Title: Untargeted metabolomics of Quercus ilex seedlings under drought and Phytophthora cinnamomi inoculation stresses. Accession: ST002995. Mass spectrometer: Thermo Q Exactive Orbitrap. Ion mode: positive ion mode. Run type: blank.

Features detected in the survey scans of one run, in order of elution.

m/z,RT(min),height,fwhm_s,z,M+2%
232.9347,13.35,2.5e5,6,-,-
315.8723,13.35,2.4e5,3,-,-
213.1094,13.35,2.3e5,2,-,-
103.9552,13.35,1.7e6,22,-,-
141.9510,13.35,4.6e5,12,-,-
166.0123,13.35,4.3e5,15,-,-
101.9394,13.35,4.2e5,34,-,-
80.9734,13.35,2.6e5,84,-,-
130.0861,13.35,2.4e5,2,-,-
112.9996,13.36,8.6e5,20,-,-
150.9998,13.36,3.6e5,2,-,-
101.9761,13.36,2.7e5,26,-,-
195.0441,13.36,2.4e5,7,-,-
217.1048,13.36,2.4e5,3,-,-
361.8780,13.36,5.3e5,9,-,-
324.8883,13.36,4.4e5,14,-,-
256.9742,13.36,2.9e5,7,-,-
211.0217,13.36,2.5e5,5,-,-
433.7942,13.36,2.2e5,2,-,-
141.0023,13.37,1.6e6,24,-,-
143.9983,13.37,7.1e5,3,-,-
413.8493,13.37,4.3e5,13,-,-
150.0758,13.37,3.5e5,5,-,-
126.0420,13.37,3.1e5,23,-,-
182.9365,13.37,3.1e5,28,-,-
216.9513,13.37,3.0e5,9,-,-
113.0707,13.37,2.8e5,12,-,-
123.0802,13.37,2.5e5,4,-,-
206.9027,13.37,2.3e5,4,-,-
313.9244,13.37,2.1e6,16,-,-
165.9805,13.37,1.2e6,27,-,-
190.9889,13.37,5.9e5,4,-,-
112.9656,13.37,5.9e5,20,-,-
464.8126,13.37,5.3e5,11,-,-
240.9759,13.37,3.7e5,17,-,-
157.0857,13.37,2.6e5,19,-,-
229.9380,13.37,2.2e5,4,-,-
384.8462,13.38,4.2e5,11,-,-
152.9690,13.38,3.1e5,26,-,-
370.8799,13.38,2.9e5,27,-,-
195.0107,13.38,2.6e5,4,-,-
218.9842,13.38,6.4e5,30,-,-
165.9751,13.38,5.0e5,42,-,-
115.0385,13.38,4.1e5,7,-,-
85.9446,13.38,3.3e5,20,-,-
163.9692,13.39,1.1e6,18,-,-
145.9855,13.39,5.9e5,15,-,-
195.9933,13.39,4.6e5,10,-,-
173.0207,13.39,3.8e5,17,-,-
270.9548,13.39,3.5e5,20,-,-
211.9532,13.39,2.7e5,9,-,-
162.9845,13.39,2.6e5,15,-,-
178.9920,13.39,2.4e5,3,-,-
304.9290,13.39,9.9e5,27,-,-
163.9703,13.39,9.8e5,24,-,-
271.9089,13.39,7.5e5,26,-,-
412.8412,13.39,5.6e5,12,-,-
143.9986,13.39,5.1e5,5,-,-
105.9535,13.39,4.7e5,16,-,-
132.9528,13.39,3.4e5,6,-,-
148.9961,13.39,2.7e5,8,-,-
146.9975,13.40,5.5e5,11,-,-
185.9372,13.40,4.7e5,24,-,-
381.8228,13.40,3.8e5,17,-,-
239.9786,13.40,2.9e5,17,-,-
244.8781,13.40,2.7e5,9,-,-
329.8516,13.40,2.6e5,18,-,-
309.2266,13.40,2.4e5,3,-,-
140.0060,13.40,2.1e5,3,-,-
178.9954,13.40,5.3e5,30,-,-
118.9833,13.40,5.1e5,7,-,-
115.0385,13.40,4.1e5,3,-,-
152.9028,13.40,3.7e5,42,-,-
222.1121,13.40,2.5e5,3,-,-
183.9214,13.41,6.0e5,21,-,-
333.8826,13.41,3.8e5,13,-,-
308.8986,13.41,3.4e5,27,-,-
130.0861,13.41,2.3e5,6,-,-
237.9294,13.41,2.2e5,5,-,-
228.9393,13.41,6.1e5,19,-,-
129.9548,13.41,2.9e5,40,-,-
163.9835,13.42,8.3e5,8,-,-
236.9838,13.42,5.3e5,16,-,-
259.9578,13.42,3.6e5,15,-,-
181.0018,13.42,2.8e5,6,-,-
311.9361,13.42,2.8e5,14,-,-
213.1094,13.42,2.4e5,3,-,-
251.9243,13.42,2.1e5,1,-,-
128.0704,13.43,2.4e5,3,-,-
190.9889,13.44,7.7e5,4,-,-
433.7942,13.44,3.1e5,13,-,-
172.0363,13.44,2.5e5,3,-,-
233.9582,13.44,1.0e6,23,-,-
182.9907,13.44,3.8e5,34,-,-
211.9532,13.44,2.8e5,3,-,-
157.9633,13.44,2.5e5,6,-,-
530.7634,13.44,2.3e5,8,-,-
139.0069,13.44,2.1e5,3,-,-
171.1377,13.44,2.1e5,4,-,-
104.0703,13.44,2.1e5,3,-,-
133.9658,13.45,1.2e6,48,-,-
332.8751,13.45,6.5e5,21,-,-
123.9642,13.45,6.3e5,45,-,-
237.9828,13.45,4.9e5,18,-,-
280.9038,13.45,4.2e5,29,-,-
143.9942,13.45,2.5e5,30,-,-
332.8843,13.45,2.5e5,3,-,-
206.9529,13.45,9.3e5,61,-,-
175.9965,13.45,8.5e5,33,-,-
118.9752,13.45,3.4e5,9,-,-
179.9916,13.46,1.0e6,50,-,-
173.0223,13.46,2.5e5,5,-,-
299.9087,13.46,2.3e5,4,-,-
280.9113,13.47,2.9e5,14,-,-
111.0230,13.47,1.2e6,6,-,-
360.8698,13.47,5.0e5,15,-,-
130.9422,13.47,2.2e5,4,-,-
244.9505,13.48,4.7e5,19,-,-
275.9688,13.48,4.4e5,18,-,-
222.1121,13.48,2.4e5,10,-,-
379.8751,13.48,6.1e5,16,-,-
249.8716,13.48,2.9e5,28,-,-
171.1377,13.48,2.7e5,2,-,-
115.0387,13.49,4.6e5,4,-,-
106.9788,13.49,3.5e5,24,-,-
178.9919,13.49,2.7e5,20,-,-
132.9536,13.49,2.4e5,4,-,-
102.9678,13.50,1.1e6,43,-,-
164.9914,13.51,2.8e5,8,-,-
118.9832,13.51,2.7e5,3,-,-
133.0493,13.52,2.4e5,36,-,-
115.0387,13.53,5.3e5,3,-,-
158.0027,13.53,2.1e5,2,-,-
347.8489,13.54,5.8e5,55,-,-
327.9036,13.54,3.7e5,33,-,-
163.9557,13.54,2.5e5,8,-,-
196.0118,13.54,2.3e5,1,-,-
132.9633,13.54,2.3e5,19,-,-
290.9132,13.55,3.1e5,50,-,-
123.0802,13.55,2.4e5,12,-,-
202.9399,13.55,1.4e6,45,-,-
203.0159,13.55,2.6e5,7,-,-
132.9529,13.55,2.2e5,8,-,-
105.9637,13.56,4.8e5,35,-,-
171.1015,13.56,2.2e5,25,-,-
183.0286,13.56,2.1e5,3,-,-
259.9642,13.56,4.7e5,29,-,-
148.0966,13.56,2.2e5,50,-,-
196.0121,13.56,2.1e5,4,-,-
129.0544,13.57,4.2e5,17,-,-
186.0116,13.57,4.0e5,57,-,-
201.0234,13.57,9.1e5,60,-,-
102.9474,13.57,5.5e5,38,-,-
176.9742,13.57,4.1e5,4,-,-
105.9664,13.57,2.4e5,16,-,-
188.9243,13.57,2.4e5,2,-,-
267.8828,13.58,2.1e5,2,-,-
163.0600,13.58,2.4e5,10,-,-
158.0266,13.59,2.1e5,7,-,-
102.0547,13.59,2.2e5,8,-,-
163.9703,13.60,7.2e5,10,-,-
96.0441,13.60,2.3e5,2,-,-
128.0421,13.60,2.2e5,4,-,-
257.9586,13.61,2.2e5,5,-,-
184.9886,13.62,4.9e5,46,-,-
158.9634,13.62,3.3e5,5,-,-
88.1119,13.62,2.3e5,5,-,-
222.9682,13.64,2.3e5,45,-,-
446.8340,13.65,2.4e5,68,-,-
282.9295,13.65,2.4e5,26,-,-
129.0542,13.66,3.8e5,3,-,-
163.9558,13.66,2.2e5,3,-,-
137.0248,13.66,2.2e5,2,-,-
136.0755,13.66,2.1e5,8,-,-
98.9874,13.69,3.8e5,5,-,-
275.9327,13.69,2.3e5,64,-,-
227.9316,13.70,6.3e5,50,-,-
188.0075,13.72,2.9e5,45,-,-
191.9343,13.74,2.2e5,10,-,-
279.9097,13.74,2.1e5,9,-,-
346.8538,13.74,2.6e5,48,-,-
267.8827,13.77,2.3e5,9,-,-
163.9707,13.78,5.6e5,20,-,-
189.0045,13.78,3.5e5,46,-,-
163.9873,13.79,5.0e5,4,-,-
203.0159,13.79,2.3e5,35,-,-
189.9758,13.81,2.2e5,55,-,-
163.9873,13.85,4.4e5,7,-,-
112.9655,13.86,2.4e5,7,-,-
173.9919,13.86,2.3e5,7,-,-
165.0754,13.89,3.1e5,3,-,-
173.9920,13.89,2.1e5,6,-,-
88.9522,13.90,2.2e5,55,-,-
143.9964,13.91,3.1e5,3,-,-
81.0697,13.91,2.1e5,12,-,-
165.0755,13.95,2.2e5,4,-,-
163.9871,13.95,3.3e5,4,-,-
279.9095,13.95,2.2e5,16,-,-
143.9966,13.96,3.3e5,4,-,-
370.8799,13.96,2.2e5,4,-,-
294.8829,13.96,2.2e5,48,-,-
163.9873,14.01,3.1e5,4,-,-
98.9810,14.02,3.7e5,7,-,-
143.9966,14.05,3.3e5,4,-,-
163.9871,14.05,3.0e5,2,-,-
267.8827,14.05,2.7e5,54,-,-
171.9215,14.07,2.1e5,41,-,-
163.9872,14.08,2.5e5,3,-,-
165.0908,14.09,2.2e5,30,-,-
158.0266,14.11,2.2e5,5,-,-
223.0633,14.11,2.1e5,9,-,-
143.9966,14.11,4.3e5,4,-,-
161.9727,14.11,2.4e5,62,-,-
163.9869,14.12,2.5e5,5,-,-
170.9136,14.12,2.5e5,67,-,-
257.9219,14.13,3.9e5,63,-,-
117.9455,14.13,2.5e5,58,-,-
165.0755,14.14,2.2e5,2,-,-
117.9344,14.18,2.1e5,50,-,-
146.9939,14.18,2.2e5,59,-,-
143.9966,14.19,4.3e5,4,-,-
158.9764,14.20,2.3e5,46,-,-
163.9872,14.22,2.7e5,7,-,-
173.9920,14.22,2.5e5,52,-,-
145.9972,14.22,2.4e5,48,-,-
134.9962,14.23,1.4e6,3,-,-
134.9962,14.26,1.3e6,4,-,-
123.9452,14.26,2.1e5,44,-,-
163.9873,14.27,2.4e5,3,-,-
143.9966,14.30,4.2e5,7,-,-
148.0755,14.33,2.1e5,24,-,-
143.9965,14.34,4.7e5,1,-,-
165.0754,14.35,2.2e5,3,-,-
98.9873,14.37,3.5e5,9,-,-
134.9962,14.39,1.3e6,4,-,-
163.9873,14.41,2.2e5,4,-,-
143.9966,14.41,4.9e5,4,-,-
163.9871,14.43,2.1e5,2,-,-
165.0755,14.44,2.2e5,5,-,-
134.9962,14.45,1.4e6,4,-,-
163.9873,14.50,2.3e5,5,-,-
143.9966,14.51,5.4e5,5,-,-
217.1052,14.54,2.1e5,28,-,-
79.0177,14.56,2.7e5,7,-,-
143.9966,14.58,5.5e5,4,-,-
157.0860,14.58,2.3e5,54,-,-
165.0755,14.58,2.2e5,10,-,-
130.9663,14.59,2.2e5,8,-,-
143.9966,14.62,5.7e5,2,-,-
143.9966,14.67,5.9e5,3,-,-
130.9663,14.70,2.3e5,12,-,-
143.9966,14.71,5.5e5,4,-,-
163.9874,14.78,2.4e5,19,-,-
143.9966,14.80,6.3e5,6,-,-
163.9833,14.88,2.5e5,8,-,-
165.0755,14.89,2.4e5,9,-,-
143.9966,14.92,6.7e5,6,-,-
163.9874,14.95,2.5e5,8,-,-
